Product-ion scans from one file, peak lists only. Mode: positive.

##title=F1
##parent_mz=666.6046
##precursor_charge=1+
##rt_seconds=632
[91.9821, 100]; [252.8557, 88]; [168.9548, 83]; [100.0419, 71]; [60.0447, 66]

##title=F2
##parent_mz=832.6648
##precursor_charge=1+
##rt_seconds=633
[832.6625, 100]; [184.0750, 4]; [153.1239, 3]; [61.0495, 2]

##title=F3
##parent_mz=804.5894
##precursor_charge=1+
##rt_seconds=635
[164.0085, 100]; [761.5402, 80]; [804.5807, 70]; [184.0736, 56]; [663.5671, 43]; [120.9663, 41]; [754.9647, 14]; [697.7926, 14];
[769.3256, 13]; [526.5358, 13]; [493.2568, 12]; [627.7108, 12]; [118.8532, 12]; [80.9423, 11]; [67.9415, 9]

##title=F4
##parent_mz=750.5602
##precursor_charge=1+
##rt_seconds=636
[88.1122, 100]

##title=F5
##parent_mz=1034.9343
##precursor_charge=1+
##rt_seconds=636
[264.2690, 100]; [586.5951, 8]; [699.7132, 7]; [604.5997, 7]; [920.8087, 7]; [812.5587, 7]; [1016.9289, 7]; [252.2672, 6];
[153.1423, 6]; [204.8060, 6]; [160.1597, 5]; [89.1199, 5]

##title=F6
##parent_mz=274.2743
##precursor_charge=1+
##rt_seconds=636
[274.2741, 100]; [91.3675, 2]

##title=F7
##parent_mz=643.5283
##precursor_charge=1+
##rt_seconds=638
[643.5274, 100]; [626.9529, 6]; [540.2630, 6]; [95.9304, 5]

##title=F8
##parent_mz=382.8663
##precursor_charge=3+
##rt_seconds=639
[284.8889, 100]; [164.9301, 68]; [266.8783, 47]; [262.9068, 18]; [142.9481, 7]; [364.8549, 7]; [244.8959, 6]; [346.8453, 5]

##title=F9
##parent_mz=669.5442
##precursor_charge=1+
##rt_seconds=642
[669.5394, 100]; [390.8952, 9]; [344.8045, 8]; [94.0604, 7]

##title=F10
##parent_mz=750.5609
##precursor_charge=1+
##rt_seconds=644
[88.1122, 100]

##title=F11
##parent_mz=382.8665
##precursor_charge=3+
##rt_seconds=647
[284.8889, 100]; [164.9301, 64]; [266.8784, 45]; [262.9068, 18]; [142.9482, 8]; [244.8958, 6]; [364.8553, 4]; [346.8453, 4];
[382.8656, 3]

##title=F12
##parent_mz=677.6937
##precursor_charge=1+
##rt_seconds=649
[677.6910, 100]; [184.1337, 20]; [166.1228, 19]; [407.4031, 7]; [270.3156, 7]; [496.7158, 7]; [408.3805, 7]; [276.1677, 6];
[436.4127, 6]; [242.2854, 6]; [649.3878, 6]; [113.0793, 5]; [116.0004, 5]; [217.1930, 5]; [191.8308, 5]; [55.0557, 4]

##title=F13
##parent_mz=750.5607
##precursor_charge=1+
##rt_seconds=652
[88.1122, 100]

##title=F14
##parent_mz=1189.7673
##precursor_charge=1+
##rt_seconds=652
[274.9691, 100]; [577.5204, 80]; [339.2894, 38]; [613.2520, 32]; [851.4717, 20]; [745.0396, 6]; [383.8255, 5]; [123.9178, 5];
[709.4426, 5]; [459.2440, 5]; [491.0586, 5]; [368.7192, 4]; [331.4075, 4]

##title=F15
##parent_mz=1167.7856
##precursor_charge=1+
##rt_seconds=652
[339.2898, 100]; [577.5187, 77]; [95.0856, 5]; [83.0856, 5]; [81.0700, 4]; [995.4129, 4]; [332.2797, 4]; [649.0788, 3];
[392.3166, 3]; [195.9626, 3]; [265.2517, 3]; [302.8200, 3]

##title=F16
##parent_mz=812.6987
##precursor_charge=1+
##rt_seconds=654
[632.6294, 100]; [184.0737, 92]; [617.6664, 27]; [547.1276, 26]; [301.2617, 25]; [284.2952, 25]; [65.9198, 25]; [138.1549, 19];
[117.9591, 19]

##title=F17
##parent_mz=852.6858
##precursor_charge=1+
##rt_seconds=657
[184.0735, 100]; [91.3664, 13]

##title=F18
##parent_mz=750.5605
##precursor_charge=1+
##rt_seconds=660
[88.1122, 100]; [666.2753, 3]

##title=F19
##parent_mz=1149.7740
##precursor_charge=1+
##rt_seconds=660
[577.5188, 100]; [339.2877, 6]; [265.2514, 5]; [1014.3212, 4]; [1014.7272, 4]; [530.3348, 4]; [816.7645, 4]; [696.2411, 4];
[318.2685, 3]; [183.8112, 3]; [85.1011, 3]

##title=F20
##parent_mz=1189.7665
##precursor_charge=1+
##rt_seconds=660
[613.2520, 100]; [577.5212, 23]; [274.9688, 18]; [339.2886, 17]; [1189.7651, 14]; [595.2386, 12]; [256.9583, 10]; [587.2357, 6]

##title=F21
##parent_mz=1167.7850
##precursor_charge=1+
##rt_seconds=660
[577.5195, 100]; [339.2887, 14]; [265.2534, 7]; [95.0855, 7]; [109.1014, 4]; [81.0700, 4]; [603.5317, 4]; [239.2360, 4]

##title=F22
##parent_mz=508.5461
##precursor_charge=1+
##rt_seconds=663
[508.5448, 100]; [350.7393, 2]; [194.1388, 2]; [337.6734, 2]; [75.9359, 2]; [91.9325, 2]

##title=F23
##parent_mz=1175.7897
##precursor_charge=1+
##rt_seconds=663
[603.5342, 100]; [339.2903, 8]; [265.2523, 6]; [516.5317, 5]; [311.1236, 5]; [500.5868, 5]; [413.4222, 4]; [374.4051, 4];
[136.0076, 4]; [153.9820, 4]; [191.1570, 4]; [177.0002, 4]; [199.7825, 4]

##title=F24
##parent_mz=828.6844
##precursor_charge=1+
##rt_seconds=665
[184.0735, 100]

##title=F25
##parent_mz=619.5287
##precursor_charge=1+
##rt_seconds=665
[619.5267, 100]; [91.3749, 8]; [163.4018, 2]; [421.4456, 2]; [210.5850, 2]; [539.2117, 2]; [114.2817, 2]; [124.4519, 2];
[184.7413, 2]; [69.5586, 2]; [68.5592, 2]; [72.7084, 2]; [53.4405, 2]

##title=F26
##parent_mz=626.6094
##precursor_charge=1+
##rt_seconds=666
[580.4846, 100]; [112.0285, 83]; [99.0196, 81]; [145.8492, 79]; [74.0693, 79]; [108.0864, 73]; [94.0109, 73]

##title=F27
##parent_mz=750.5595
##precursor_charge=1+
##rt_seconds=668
[88.1122, 100]; [709.3755, 7]

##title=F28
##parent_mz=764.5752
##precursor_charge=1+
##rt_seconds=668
[102.1279, 100]; [375.8748, 5]; [158.0677, 5]; [182.0283, 5]; [68.0425, 4]

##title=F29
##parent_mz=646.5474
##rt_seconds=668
[646.5468, 100]; [441.2905, 46]; [591.4000, 8]; [347.1775, 6]; [94.8822, 5]

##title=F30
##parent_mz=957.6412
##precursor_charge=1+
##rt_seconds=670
[837.6882, 100]; [778.6158, 90]; [654.6121, 59]; [702.9518, 13]; [882.6328, 13]; [812.7944, 12]

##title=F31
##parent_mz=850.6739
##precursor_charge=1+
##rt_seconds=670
[850.6754, 100]; [663.1937, 3]; [87.9916, 3]; [60.0649, 2]

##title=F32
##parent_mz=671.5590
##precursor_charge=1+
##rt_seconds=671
[671.5588, 100]; [401.4258, 7]; [264.3065, 6]; [250.7345, 5]; [327.0957, 5]

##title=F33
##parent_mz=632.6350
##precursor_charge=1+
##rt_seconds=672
[614.6249, 100]; [632.6442, 77]; [392.3890, 33]; [81.0697, 14]; [95.0854, 9]; [264.2670, 8]; [326.7153, 8]; [456.3374, 8]

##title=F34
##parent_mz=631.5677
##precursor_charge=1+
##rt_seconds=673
[631.5593, 100]; [83.0857, 24]; [95.0856, 19]; [264.2704, 18]; [265.2725, 13]; [335.1917, 13]; [384.1862, 12]; [110.0326, 12];
[109.1018, 12]; [179.0312, 12]; [313.0137, 11]; [231.8125, 11]; [69.9352, 9]

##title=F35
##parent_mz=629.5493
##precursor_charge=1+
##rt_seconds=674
[629.5489, 100]; [553.8149, 5]; [624.3380, 5]; [426.0737, 5]; [111.9790, 5]; [59.0495, 4]; [404.9822, 4]; [157.1390, 4];
[175.0855, 4]; [89.9115, 4]

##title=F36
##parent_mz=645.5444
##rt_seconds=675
[645.5443, 100]; [89.0598, 7]; [337.1025, 5]; [545.4271, 4]; [435.7289, 4]; [133.0857, 4]; [441.7054, 4]; [116.9739, 3]

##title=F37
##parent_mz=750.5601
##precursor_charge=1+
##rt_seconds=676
[88.1122, 100]; [102.1277, 3]; [709.3760, 3]

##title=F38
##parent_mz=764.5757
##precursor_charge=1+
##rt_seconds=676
[102.1279, 100]; [467.3896, 5]; [550.7586, 5]; [374.1245, 5]; [601.2817, 5]; [197.1360, 4]; [142.8480, 4]; [345.8646, 4];
[293.8307, 4]; [53.9725, 4]; [67.0987, 4]

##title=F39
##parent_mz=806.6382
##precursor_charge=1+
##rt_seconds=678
[195.0363, 100]; [264.2687, 39]; [612.6106, 14]; [116.9678, 12]; [701.4325, 10]; [151.8487, 9]

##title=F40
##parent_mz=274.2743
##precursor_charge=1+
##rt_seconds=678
[274.2739, 100]; [56.9988, 1]

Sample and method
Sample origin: Homo sapiens
Acquired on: Thermo Q Exactive Orbitrap
Extract: butanol-methanol (1:1)
Method: positive polarity, reversed-phase C18
Strain: LNCaP AI
Material: LNCaP AI cells
Sample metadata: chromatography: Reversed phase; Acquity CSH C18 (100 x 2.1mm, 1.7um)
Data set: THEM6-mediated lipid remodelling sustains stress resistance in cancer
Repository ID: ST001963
